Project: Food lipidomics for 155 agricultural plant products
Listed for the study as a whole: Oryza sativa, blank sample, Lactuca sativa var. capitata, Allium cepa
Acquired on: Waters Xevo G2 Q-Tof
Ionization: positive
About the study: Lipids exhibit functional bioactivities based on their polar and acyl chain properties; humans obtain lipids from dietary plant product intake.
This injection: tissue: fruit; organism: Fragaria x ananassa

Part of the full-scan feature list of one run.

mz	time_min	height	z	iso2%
183.150	11.02	6.7e2	-	-
1014.915	11.03	3.1e2	-	-
151.124	11.03	4.4e2	-	-
209.084	11.03	2.4e2	-	-
1014.956	11.04	4.0e2	-	-
156.135	11.04	3.5e2	-	-
158.153	11.04	2.5e2	-	-
128.107	11.05	7.1e2	-	-
338.338	11.05	4.7e2	-	-
129.107	11.05	3.8e2	-	-
301.218	11.05	3.1e2	-	-
169.133	11.06	1.0e3	-	-
894.758	11.06	7.0e2	-	-
190.955	11.06	6.8e2	-	-
896.754	11.06	6.5e2	-	-
897.769	11.06	5.0e2	-	-
895.749	11.06	3.8e2	-	-
892.744	11.06	3.2e2	-	-
898.790	11.06	2.7e2	-	-
977.910	11.06	2.7e2	-	-
125.108	11.06	5.4e2	-	-
427.371	11.06	4.4e2	-	-
155.117	11.07	2.6e2	-	-
137.106	11.07	4.8e2	-	-
852.822	11.07	2.5e2	-	-
114.091	11.08	5.5e2	-	-
1002.933	11.08	5.8e2	1	-
338.344	11.08	4.2e2	-	-
427.379	11.09	4.0e2	-	-
450.354	11.09	3.0e2	-	-
129.102	11.09	4.2e2	-	-
149.024	11.09	7.3e2	-	-
111.093	11.09	4.9e2	-	-
147.936	11.10	4.8e2	-	-
111.089	11.11	5.4e2	-	-
198.157	11.11	3.4e2	-	-
183.149	11.12	4.4e2	-	-
894.764	11.12	2.7e2	-	-
895.750	11.13	2.3e2	-	-
427.385	11.13	4.5e2	-	-
171.149	11.14	4.2e2	-	-
758.573	11.14	2.3e2	-	-
1041.971	11.15	2.6e2	-	-
427.368	11.16	5.3e2	-	-
139.124	11.17	4.2e2	-	-
149.018	11.17	3.5e2	-	-
125.110	11.17	4.1e2	-	-
170.139	11.17	2.8e2	-	-
519.292	11.17	2.3e2	-	-
1040.952	11.17	2.2e2	-	-
188.959	11.18	6.9e2	-	-
248.162	11.18	3.4e2	-	-
149.936	11.18	6.0e2	-	-
167.036	11.18	5.9e2	-	-
114.090	11.18	5.1e2	-	-
190.950	11.18	4.4e2	-	-
129.105	11.18	3.8e2	-	-
207.156	11.18	2.8e2	-	-
137.107	11.19	2.7e2	-	-
450.372	11.19	2.2e2	-	-
169.137	11.19	7.5e2	-	-
139.127	11.19	5.1e2	-	-
151.121	11.19	3.1e2	-	-
896.764	11.19	2.4e2	-	-
125.106	11.21	3.9e2	-	-
392.283	11.21	3.8e2	-	-
155.121	11.21	3.4e2	-	-
894.762	11.21	2.2e2	-	-
1045.786	11.21	3.2e2	-	-
1044.745	11.21	4.6e2	-	-
219.177	11.21	2.4e2	-	-
371.328	11.21	2.2e2	-	-
171.148	11.22	3.4e2	-	-
990.936	11.22	5.2e2	-	-
129.101	11.22	4.5e2	-	-
996.939	11.23	7.2e2	-	-
392.289	11.23	4.0e2	-	-
279.160	11.23	3.2e2	-	-
995.937	11.24	4.5e2	-	-
981.913	11.24	3.9e2	-	-
427.383	11.24	5.2e2	-	-
1043.775	11.24	4.6e2	-	-
995.927	11.25	5.9e2	-	-
190.959	11.25	8.6e2	-	-
996.902	11.25	4.8e2	-	-
151.122	11.25	4.4e2	-	-
956.888	11.26	5.3e2	-	-
981.895	11.26	3.4e2	-	-
111.094	11.26	7.0e2	-	-
997.927	11.26	3.9e2	-	-
199.169	11.26	3.6e2	-	-
1043.763	11.27	5.0e2	1	-
1022.961	11.27	2.7e2	-	-
149.934	11.27	9.0e2	-	-
188.962	11.27	7.8e2	-	-
155.122	11.27	5.9e2	-	-
171.154	11.27	3.0e2	-	-
957.902	11.27	2.4e2	-	-
982.916	11.27	5.8e2	-	-
149.932	11.28	8.9e2	-	-
